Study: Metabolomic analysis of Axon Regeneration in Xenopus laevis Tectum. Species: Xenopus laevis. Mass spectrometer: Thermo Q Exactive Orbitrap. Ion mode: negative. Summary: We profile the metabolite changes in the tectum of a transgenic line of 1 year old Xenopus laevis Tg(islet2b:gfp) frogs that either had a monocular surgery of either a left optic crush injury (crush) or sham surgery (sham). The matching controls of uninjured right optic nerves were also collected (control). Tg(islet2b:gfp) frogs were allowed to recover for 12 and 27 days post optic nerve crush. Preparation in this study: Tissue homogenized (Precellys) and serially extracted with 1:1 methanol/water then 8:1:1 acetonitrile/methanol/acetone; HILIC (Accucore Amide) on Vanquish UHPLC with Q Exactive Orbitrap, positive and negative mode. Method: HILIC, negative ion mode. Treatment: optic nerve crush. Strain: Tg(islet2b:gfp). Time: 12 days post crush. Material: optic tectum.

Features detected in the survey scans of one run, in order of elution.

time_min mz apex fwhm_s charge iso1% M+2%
1.81 87.7125 5.0e3 6 - - -
1.81 321.9766 4.9e3 8 - - -
1.81 254.0123 4.9e3 12 - - -
1.81 144.0559 4.9e3 9 - - -
1.83 194.9881 5.3e4 6 - - -
1.83 298.9432 3.9e4 5 - - -
1.83 441.6817 2.0e4 5 - - -
1.83 209.0614 1.3e4 6 - - -
1.83 210.8837 1.3e4 6 - - -
1.83 87.7145 1.2e4 6 - - -
1.83 789.4247 1.1e4 7 - - -
1.83 498.2803 8.8e3 7 - - -
1.83 162.9022 6.6e3 6 - - -
1.83 200.8714 5.8e3 14 - - -
1.83 484.2646 5.5e3 9 - - -
1.83 634.8466 5.4e3 5 - - -
1.86 148.9516 1.5e4 3 - - -
1.95 352.0728 2.7e4 6 - - -
1.97 160.8417 6.7e4 3 - - -
1.97 310.7335 1.6e4 8 - - -
1.97 158.8700 1.2e4 9 - - -
1.97 316.7269 8.7e3 5 - - -
1.97 222.8036 5.1e3 10 - - -
1.97 233.8273 4.4e3 10 - - -
1.98 180.8991 6.0e4 4 - - -
1.98 170.8702 5.3e4 4 - - -
1.98 172.8672 3.4e4 4 - - -
1.98 180.9725 3.1e4 4 - - -
1.98 128.9586 3.0e4 4 - - -
1.98 146.9378 2.3e4 4 - - -
1.98 182.8961 2.2e4 4 - - -
1.98 129.9748 1.5e4 4 - - -
1.98 248.9606 1.4e4 4 - - -
1.98 137.0082 1.4e4 4 - - -
1.98 258.9161 1.2e4 5 - - -
1.98 231.9316 1.1e4 4 - - -
1.98 192.9284 1.0e4 7 - - -
1.98 214.8797 1.0e4 4 - - -
1.98 188.9326 9.4e3 7 - - -
1.98 232.7640 9.3e3 6 - - -
1.98 136.9089 8.4e3 6 - - -
1.98 197.8894 6.6e3 7 - - -
1.98 146.9651 5.4e3 12 - - -
1.98 105.0182 4.2e3 9 - - -
2.00 148.9516 2.9e4 8 - - -
2.00 224.9825 2.8e4 4 - - -
2.00 112.9822 1.8e4 9 - - -
2.00 84.9894 1.5e4 7 - - -
2.05 381.1605 7.9e4 4 1 23 29
2.05 68.9944 6.6e4 10 - - -
2.05 391.1894 6.3e4 4 1 29 -
2.05 164.0041 6.0e4 8 - - -
2.05 159.8686 5.6e4 8 - - -
2.05 207.8364 5.1e4 5 - - -
2.05 205.8393 5.1e4 5 - - -
2.05 105.9593 4.7e4 8 - - -
2.05 138.0046 4.4e4 4 - - -
2.05 107.9927 4.2e4 18 - - -
2.05 178.8798 4.1e4 6 - - -
2.05 194.9881 3.9e4 7 1 9 -
2.05 345.1837 3.3e4 4 1 24 -
2.05 224.8033 2.7e4 4 - - -
2.05 135.9700 2.4e4 4 - - -
2.05 118.0036 2.3e4 6 - - -
2.05 180.8780 2.1e4 4 - - -
2.05 236.0959 2.0e4 4 - - -
2.05 166.8325 1.9e4 4 - - -
2.05 172.8672 1.8e4 4 - - -
2.05 232.1091 1.7e4 4 - - -
2.05 218.8169 1.7e4 4 - - -
2.05 209.8334 1.6e4 4 - - -
2.05 246.1248 1.5e4 4 - - -
2.05 220.8141 1.5e4 5 - - -
2.05 102.9557 1.4e4 9 - - -
2.05 203.7987 1.3e4 5 - - -
2.05 441.6817 1.2e4 4 - - -
2.05 259.0013 1.2e4 10 - - -
2.05 231.0709 1.2e4 7 - - -
2.05 439.6846 1.1e4 4 - - -
2.05 121.0033 1.1e4 5 - - -
2.05 259.8164 1.1e4 6 - - -
2.05 321.1030 1.0e4 9 - - -
2.05 226.8015 1.0e4 12 - - -
2.05 224.0772 8.9e3 4 - - -
2.05 277.1308 8.1e3 10 - - -
2.05 241.7580 7.9e3 4 - - -
2.05 443.6789 7.4e3 3 - - -
2.05 437.6876 7.2e3 3 - - -
2.05 595.3260 6.5e3 5 - - -
2.05 115.0026 5.9e3 7 - - -
2.05 318.0874 5.7e3 5 - - -
2.05 231.8182 5.3e3 10 - - -
2.05 131.0353 5.2e3 5 - - -
2.05 395.1761 4.5e3 7 - - -
2.07 189.8576 7.9e4 4 - - -
2.07 173.0845 5.3e4 4 - - -
2.07 158.8459 3.9e4 4 - - -
2.07 172.0833 3.4e4 5 - - -
2.07 172.0911 3.0e4 8 - - -
2.07 257.8194 2.9e4 3 - - -
